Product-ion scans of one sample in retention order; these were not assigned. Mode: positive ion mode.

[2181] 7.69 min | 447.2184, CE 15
133.000=6
164.095=6
165.080=9
222.132=39
223.137=6
249.138=6
387.165=29
388.149=100
388.163=21
388.174=10
389.147=17
389.171=7
390.153=5
447.219=14

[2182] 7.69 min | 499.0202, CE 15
148.943=41
170.837=59
171.136=84
180.087=52
189.043=36
236.161=49
245.048=45
317.023=42
376.118=43
380.338=49
401.180=59
426.441=89
441.171=51
444.178=100

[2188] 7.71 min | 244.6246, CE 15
68.909=47
68.960=78
104.005=80
108.969=66
131.077=42
138.019=64
146.075=48
185.062=33
186.168=57
187.051=52
195.135=45
203.067=35
221.014=100
227.080=59

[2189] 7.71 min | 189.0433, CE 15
69.029=16
93.995=10
123.069=27
146.999=100
151.017=14
171.037=24
175.179=7
189.044=9

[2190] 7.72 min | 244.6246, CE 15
134.921=100
188.815=58
195.107=52
200.187=72

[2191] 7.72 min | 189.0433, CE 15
69.028=49
102.085=40
133.005=17
147.001=100
161.094=60
165.007=35
171.102=20

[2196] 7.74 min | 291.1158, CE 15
88.871=12
91.048=14
105.070=28
124.077=19
125.099=100
140.909=14
146.997=26
171.073=14
184.973=28
187.029=30
215.088=25
224.081=12
245.247=16
291.115=29

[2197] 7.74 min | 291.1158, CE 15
69.029=8
86.902=14
110.087=17
125.098=100
126.101=41
187.028=33
189.044=55
194.782=11
201.116=17
206.115=11
216.055=34
233.113=9
284.097=10
291.118=91

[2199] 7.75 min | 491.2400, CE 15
138.079=6
190.109=4
267.156=4
276.138=8
277.833=4
294.149=22
386.168=7
414.166=7
430.109=6
430.904=4
432.171=100
433.175=14
470.281=6
491.238=21

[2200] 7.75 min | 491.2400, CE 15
163.097=8
165.951=7
191.090=8
276.138=7
294.146=27
334.672=8
351.388=6
386.168=7
414.160=9
432.173=100
433.177=9
434.165=8
434.172=8
491.241=26

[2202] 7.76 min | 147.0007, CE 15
54.940=77
62.910=86
88.999=60
105.965=67
108.937=58
109.847=72
115.144=39
118.031=35
128.046=93
136.085=100
136.994=49
144.929=30
147.002=72

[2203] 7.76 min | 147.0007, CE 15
58.054=33
110.086=100
133.098=44
137.897=73
139.992=42
140.883=47

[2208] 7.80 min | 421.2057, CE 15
97.057=23
172.841=35
177.072=67
196.116=24
196.121=66
224.113=48
315.946=48
350.665=29
362.130=65
362.138=100
363.137=29
374.890=31
380.846=30
421.202=34

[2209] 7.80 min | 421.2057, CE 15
97.058=8
102.995=12
140.071=6
152.095=11
158.014=9
189.044=9
224.112=25
348.771=8
362.135=100
363.138=21
371.185=8
401.140=8
403.244=7
421.204=18

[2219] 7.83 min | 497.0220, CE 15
72.978=46
189.044=57
201.808=54
207.182=71
267.273=60
318.922=57
336.774=64
383.754=57
406.793=48
424.802=54
440.186=69
447.392=61
452.024=61
465.281=100

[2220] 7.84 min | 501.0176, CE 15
133.094=21
176.090=28
224.109=33
234.030=14
290.302=74
384.408=15
410.710=20
442.193=18
444.164=19
444.181=100
445.168=19
445.188=34
488.461=20
488.808=11

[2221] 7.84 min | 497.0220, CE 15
112.069=23
185.815=52
189.043=31
224.079=39
231.032=25
301.285=83
350.704=100
366.909=36
441.175=25
446.108=24
454.349=21
463.252=25
467.178=25
490.177=33

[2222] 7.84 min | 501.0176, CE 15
163.102=25
180.056=41
219.133=26
256.850=47
278.162=33
349.216=38
363.157=28
363.308=26
402.175=51
443.950=25
444.173=100
444.191=47
445.168=49
445.184=94

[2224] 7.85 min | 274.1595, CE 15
78.979=71
117.129=51
124.084=67
125.946=56
133.057=100
152.820=99
155.081=67
176.861=84
191.047=81
209.109=90
222.247=69
223.743=76
231.061=63
252.099=61

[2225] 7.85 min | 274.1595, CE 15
77.035=24
98.054=18
99.062=35
145.065=21
148.000=21
175.109=23
180.088=21
194.067=100
195.049=34
210.099=18
215.070=20
226.087=26
234.094=47
252.103=23

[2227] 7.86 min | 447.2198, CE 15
109.092=8
133.857=6
164.094=9
165.079=23
194.104=12
222.134=31
223.132=9
223.137=9
358.927=6
387.160=7
387.170=25
388.150=100
389.154=27
447.217=18

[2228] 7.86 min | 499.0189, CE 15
194.001=22
222.129=51
236.160=40
254.994=31
270.055=22
282.159=27
348.135=28
368.265=37
416.322=24
416.446=51
440.190=29
444.179=100
450.715=46
480.164=26

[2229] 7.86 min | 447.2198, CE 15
137.060=11
137.087=12
165.077=9
222.132=46
223.137=21
268.136=8
387.165=32
388.150=100
388.170=9
389.150=8
389.162=16
390.124=9
390.146=8
447.222=17

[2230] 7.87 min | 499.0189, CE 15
99.062=36
100.070=79
134.987=42
138.077=34
193.119=55
237.923=45
278.165=48
331.046=87
349.252=53
380.951=44
388.154=100
412.136=33
440.182=48
443.154=37

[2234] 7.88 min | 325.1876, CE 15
171.135=18
189.043=30
192.057=16
230.013=23
238.124=16
239.091=19
240.133=19
266.118=100
267.097=20
267.123=25
270.200=21
276.102=17
285.859=19
316.132=24

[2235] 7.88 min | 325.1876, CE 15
91.048=20
107.881=20
125.050=13
135.069=14
154.073=13
163.062=18
191.207=15
193.118=13
238.128=12
242.111=38
266.118=100
267.149=22
276.872=19
325.189=39

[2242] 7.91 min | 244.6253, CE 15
73.020=40
102.049=28
114.047=34
128.924=24
132.894=49
143.973=100
144.845=32
176.224=63
196.052=34
201.076=24
203.826=43
204.917=88
230.921=29
237.869=22

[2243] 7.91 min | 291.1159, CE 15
81.065=39
98.088=19
109.057=56
125.099=100
127.138=41
147.000=67
148.938=20
163.096=28
171.094=21
187.023=21
189.041=43
191.048=29
216.051=23
291.113=40

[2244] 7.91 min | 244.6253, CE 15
102.087=100
135.082=30
137.110=35
138.942=100
176.084=40
225.079=33

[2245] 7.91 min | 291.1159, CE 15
85.077=12
110.088=7
119.075=8
124.943=5
125.099=100
126.997=11
147.000=12
179.051=8
187.025=8
189.040=18
199.905=15
204.088=9
215.266=8
278.146=10

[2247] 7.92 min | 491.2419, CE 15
135.069=7
138.906=13
150.082=8
191.090=9
276.138=14
294.146=30
295.149=10
414.163=14
415.165=8
419.479=9
432.174=100
433.174=39
434.163=9
491.239=42

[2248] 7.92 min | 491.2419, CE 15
110.051=6
121.054=6
163.097=7
267.154=10
277.143=7
294.146=17
294.153=6
386.173=10
406.943=7
414.160=20
432.174=100
433.171=18
433.183=18
491.240=15

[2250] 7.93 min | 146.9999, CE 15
56.072=49
63.928=78
66.934=51
68.984=39
69.924=33
72.956=33
79.011=28
83.921=44
87.061=38
100.937=29
103.962=100
113.028=19
143.032=47

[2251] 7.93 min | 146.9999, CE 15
53.278=55
86.792=96
114.180=100

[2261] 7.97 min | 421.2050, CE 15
167.036=13
178.107=16
178.115=17
196.116=13
206.842=12
224.110=21
225.111=15
228.964=13
337.122=16
344.129=14
362.136=100
363.133=23
364.142=15
388.930=16

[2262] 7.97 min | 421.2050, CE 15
97.059=16
121.056=11
129.015=10
140.071=15
165.869=9
224.110=15
314.861=13
332.884=11
362.136=100
363.135=16
371.737=10
376.120=9
382.998=11
385.011=9

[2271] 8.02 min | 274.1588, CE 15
91.047=34
92.054=31
119.082=43
127.046=70
134.089=40
134.887=48
143.892=74
149.049=44
155.082=37
166.054=35
196.080=31
200.932=46
224.282=39
252.106=100

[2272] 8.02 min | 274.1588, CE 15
69.029=27
105.061=34
125.077=30
129.061=49
132.102=100
138.116=32
149.047=66
172.139=30
205.086=39
206.102=30
215.812=53
246.841=69
259.150=63
267.921=55

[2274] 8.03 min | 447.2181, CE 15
69.013=11
112.069=10
121.093=8
165.082=20
222.133=40
223.139=7
249.144=7
387.169=27
388.150=100
388.167=20
389.148=38
389.162=13
390.150=8
447.217=17

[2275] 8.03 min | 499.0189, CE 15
188.047=30
265.132=39
267.712=100
282.152=37
288.208=96
308.189=49
309.333=29
318.904=33
344.326=44
363.316=27
379.160=51
426.168=66
440.188=68
444.170=84

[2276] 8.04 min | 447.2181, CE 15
112.068=9
113.073=6
136.103=8
164.095=5
165.079=8
222.130=18
222.136=11
243.796=5
249.141=9
387.167=31
388.150=100
388.172=11
389.152=29
447.218=21

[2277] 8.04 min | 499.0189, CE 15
99.060=49
165.080=59
179.029=35
222.887=46
255.117=82
257.078=83
305.100=100
312.115=49
385.262=35
400.904=39
444.181=50
444.195=76
449.808=45
455.322=53

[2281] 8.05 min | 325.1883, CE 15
111.074=38
123.034=28
126.048=30
139.067=24
153.077=41
179.984=31
204.001=24
226.185=23
229.980=26
237.062=22
260.781=22
266.121=100
267.112=23
325.188=49

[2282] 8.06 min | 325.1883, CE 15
122.932=15
150.094=14
182.158=23
187.032=18
196.070=14
201.044=16
224.075=16
238.129=19
266.120=100
267.119=32
284.700=26
286.164=18
301.109=15
319.024=30

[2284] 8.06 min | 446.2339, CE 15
78.979=5
97.097=5
137.061=6
165.079=26
199.812=5
222.133=51
249.140=12
268.131=7
387.164=52
388.149=100
388.175=6
389.146=10
389.156=11
402.042=9

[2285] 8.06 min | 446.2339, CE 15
164.095=6
222.131=32
222.137=31
223.137=13
242.065=7
249.142=23
307.177=7
387.166=59
388.148=100
388.164=17
389.146=9
389.153=26
389.168=7
446.236=15

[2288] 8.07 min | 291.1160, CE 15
55.924=29
82.963=14
107.948=16
116.857=16
125.100=100
127.098=15
147.001=33
183.904=18
224.084=20
232.886=12
241.748=16
249.007=13
286.223=12
291.117=31

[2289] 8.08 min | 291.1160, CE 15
84.075=25
121.091=23
125.100=100
127.114=68
144.085=24
146.997=24
166.212=70
171.100=86
189.044=75
190.108=28
216.051=23
234.095=27
286.970=26
291.113=29

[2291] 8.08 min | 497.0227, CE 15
152.828=73
179.030=79
189.042=62
217.122=51
225.940=52
297.190=63
308.159=61
348.974=83
428.119=79
445.902=100
449.405=64
460.506=56
487.398=61
488.046=60

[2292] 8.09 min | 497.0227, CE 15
135.071=64
140.826=64
147.085=46
196.119=46
285.940=31
291.155=39
314.985=25
350.155=56
359.222=100
373.796=27
411.166=40
411.690=36
441.196=44
443.736=63

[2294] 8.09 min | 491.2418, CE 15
168.052=6
191.094=6
243.990=6
276.137=8
294.148=39
295.153=6
337.047=6
387.172=6
414.169=6
431.159=7
431.827=7
432.171=100
433.176=21
491.242=52

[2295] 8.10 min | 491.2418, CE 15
135.106=5
163.099=5
166.078=7
266.157=6
285.005=10
294.149=10
375.772=7
386.169=6
414.161=10
432.171=100
433.175=27
434.176=17
454.497=5
491.240=33

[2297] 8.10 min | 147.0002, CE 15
54.079=13
54.985=14
88.981=18
94.123=16
117.001=100
121.025=41
126.021=21
133.096=17
144.858=21

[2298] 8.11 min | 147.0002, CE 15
56.841=68
61.592=19
68.786=96
105.754=27
122.271=100

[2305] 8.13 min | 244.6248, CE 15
121.922=27
134.967=53
135.124=100
145.993=42
171.999=51
175.916=24
189.040=31
197.765=22
211.117=19
218.946=30
220.797=21
222.231=34
224.079=36
238.069=98

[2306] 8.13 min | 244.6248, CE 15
109.031=100
121.061=75
123.004=82
147.896=73
207.014=30

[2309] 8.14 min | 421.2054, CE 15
94.941=22
98.050=28
154.109=19
190.187=30
196.120=49
224.111=47
248.767=41
322.168=31
357.083=36
362.136=100
389.303=22
407.653=33
417.098=45
421.204=41

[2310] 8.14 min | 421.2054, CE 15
111.075=19
147.001=53
167.058=21
191.041=38
196.119=18
197.121=30
208.117=24
224.111=60
301.297=21
351.725=23
362.132=100
362.143=82
363.139=59
378.310=18

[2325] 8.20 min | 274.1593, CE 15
78.979=44
79.072=52
108.002=48
110.970=62
143.109=36
165.203=100
192.036=47
197.087=57
197.158=50
206.208=50
251.124=84
262.179=62
269.698=68
269.747=56

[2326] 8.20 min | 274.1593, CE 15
93.065=25
110.051=29
117.993=25
155.084=100
158.071=26
167.082=23
180.090=44
180.119=50
196.082=39
205.120=24
205.808=37
215.088=22
224.079=39
225.083=48

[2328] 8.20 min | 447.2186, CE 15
97.095=7
137.087=10
149.083=6
165.080=28
222.134=37
290.240=6
387.163=32
387.176=6
388.148=100
388.173=7
389.140=11
389.151=24
389.159=8
447.218=27

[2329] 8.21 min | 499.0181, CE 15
104.059=29
131.075=30
188.788=65
217.120=44
234.030=33
236.155=40
287.297=55
302.158=36
302.837=50
325.133=25
328.068=38
329.966=31
440.191=79
444.176=100

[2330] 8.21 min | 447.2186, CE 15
97.094=8
121.091=8
137.087=10
165.079=26
222.127=12
222.133=36
223.137=11
307.677=8
378.142=8
387.163=23
388.150=100
389.152=34
390.152=7
447.219=24

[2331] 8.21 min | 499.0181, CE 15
109.094=11
194.101=8
213.075=9
217.120=10
236.159=17
241.907=9
302.084=9
306.744=9
323.176=10
419.292=12
441.182=38
444.181=100
445.329=11
471.217=19

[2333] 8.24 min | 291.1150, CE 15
88.068=14
96.072=17
125.099=100
147.001=22
167.056=26
182.235=18
188.111=20
189.046=22
190.090=17
215.050=20
234.872=20
247.928=13
252.067=23
291.119=39

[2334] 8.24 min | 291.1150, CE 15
74.090=13
110.089=13
112.071=16
120.954=28
125.099=100
126.081=18
132.002=19
147.000=27
175.173=14
176.103=20
178.164=16
188.035=34
216.050=20
258.094=20

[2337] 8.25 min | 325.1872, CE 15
65.062=30
86.933=28
111.073=32
128.843=21
182.104=29
210.138=31
211.136=26
266.119=100
285.115=31
303.134=24
318.215=72
319.990=39
320.252=20
325.185=24

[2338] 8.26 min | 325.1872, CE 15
107.082=16
111.072=17
121.077=19
124.066=29
136.068=20
146.999=28
196.119=21
210.136=28
222.760=31
266.116=100
266.122=79
267.126=35
288.690=48
291.059=45

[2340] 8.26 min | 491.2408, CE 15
99.056=5
151.146=6
266.152=8
294.149=16
295.266=6
298.328=5
337.035=7
414.183=5
432.172=100
433.173=35
434.174=12
435.166=7
491.234=9
491.243=32

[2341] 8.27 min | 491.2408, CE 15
80.975=5
191.093=5
276.141=8
294.148=17
295.150=6
309.995=5
381.740=6
386.173=5
414.163=12
432.172=100
433.174=16
433.182=5
434.172=5
491.241=31

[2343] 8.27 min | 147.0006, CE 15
53.910=92
69.030=62
70.890=41
72.107=100
88.060=38
96.043=51
96.957=65
96.979=95
106.964=84
129.851=97
130.980=65
132.933=95

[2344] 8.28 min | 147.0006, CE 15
114.501=100

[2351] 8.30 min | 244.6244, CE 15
96.040=51
96.964=37
104.975=47
156.801=42
160.980=43
178.075=45
185.899=100
186.105=62
194.003=43
212.208=71
215.185=36
216.899=41
223.114=61
242.228=61

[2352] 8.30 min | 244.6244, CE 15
108.056=16
124.877=67
128.974=22
149.047=26
175.809=18
189.042=100
189.827=15
216.132=41
219.833=40
239.762=38

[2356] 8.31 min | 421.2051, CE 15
107.044=12
111.073=14
112.067=14
166.076=11
167.056=22
178.112=10
196.116=10
197.120=12
224.111=48
321.119=10
345.774=10
361.128=11
362.136=100
363.141=12

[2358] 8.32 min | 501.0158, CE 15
66.086=66
115.033=70
124.105=63
174.116=55
219.921=55
235.243=57
249.165=57
264.154=56
278.171=57
441.177=65
444.170=99
444.183=100
445.174=59
492.660=56

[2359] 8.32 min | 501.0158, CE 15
168.084=23
184.930=41
187.086=37
208.100=28
233.146=18
236.158=22
309.054=19
340.870=19
402.179=42
418.169=21
444.164=19
444.175=100
444.184=30
453.417=18

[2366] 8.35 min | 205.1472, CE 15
69.029=46
74.997=89
93.028=26
109.055=32
121.057=57
127.862=58
158.146=27
161.917=32
163.006=41
163.065=54
181.130=100
182.786=51
198.990=45
199.166=27

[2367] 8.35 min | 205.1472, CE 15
59.937=39
79.051=82
93.064=59
104.090=100
117.930=91
122.060=61
132.066=39
146.997=41
165.065=71
173.064=39
177.839=82
189.042=32

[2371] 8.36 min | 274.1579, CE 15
61.910=46
68.917=44
75.093=100
84.041=69
140.095=51
142.853=52
148.064=72
180.083=43
185.068=43
192.166=49
200.035=78
207.057=73
215.092=58
245.125=69

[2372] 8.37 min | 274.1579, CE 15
81.063=23
103.048=34
107.075=28
110.055=70
124.071=31
178.108=91
189.043=38
206.101=34
215.095=37
245.127=44
252.098=24
252.107=100
253.108=55
259.734=31

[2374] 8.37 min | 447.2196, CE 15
136.100=8
165.077=8
222.133=66
223.137=19
268.133=10
284.719=12
387.163=23
387.172=15
388.149=100
388.171=30
389.156=18
415.662=10
436.814=9
447.220=28

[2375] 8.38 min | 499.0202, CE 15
132.971=33
217.120=66
236.158=44
273.931=47
306.141=47
361.137=61
363.805=100
392.386=38
423.309=46
440.184=50
441.176=80
444.170=92
444.183=80
470.249=42

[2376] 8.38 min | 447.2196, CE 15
113.065=7
119.077=6
137.060=5
165.078=21
222.131=71
222.136=18
336.774=7
387.165=18
388.147=100
388.157=26
388.172=18
389.151=45
390.159=5
447.216=16

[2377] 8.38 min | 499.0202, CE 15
178.072=23
191.104=20
215.144=46
388.665=38
398.445=34
402.174=23
426.168=21
426.723=31
440.181=65
440.195=26
441.049=16
444.175=100
444.184=24
481.693=23

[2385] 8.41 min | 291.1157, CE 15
84.076=23
125.098=100
128.993=12
138.946=13
147.002=14
169.180=11
171.101=13
183.902=9
188.212=9
204.204=14
231.062=9
256.209=12
259.143=19
291.113=14

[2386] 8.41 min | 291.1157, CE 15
92.092=15
93.063=14
103.014=13
108.070=9
110.075=10
125.099=100
127.050=8
147.000=12
148.002=22
187.028=19
189.042=15
236.127=7
266.119=7
291.113=19

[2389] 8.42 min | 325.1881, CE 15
121.057=43
135.910=50
140.929=59
153.083=45
189.041=34
199.778=33
218.207=38
226.899=33
244.210=50
262.835=36
266.120=100
277.138=51
320.848=31
325.186=72

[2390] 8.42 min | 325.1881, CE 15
107.080=34
135.106=42
188.986=17
191.083=20
192.124=16
220.119=21
225.856=31
238.128=16
250.124=21
266.120=100
267.124=25
268.123=25
270.113=26
325.186=59

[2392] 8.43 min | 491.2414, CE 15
138.081=11
145.092=8
191.095=19
256.845=13
294.147=27
309.382=10
414.162=12
415.327=9
432.172=100
433.164=8
433.175=24
434.171=13
487.015=11
491.239=41

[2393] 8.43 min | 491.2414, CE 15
124.065=7
203.091=5
266.155=9
294.149=8
312.154=5
346.827=5
386.171=10
388.170=6
415.163=5
432.172=100
433.176=28
435.946=6
447.063=6
491.240=32

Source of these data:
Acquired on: Waters SYNAPT G2-S
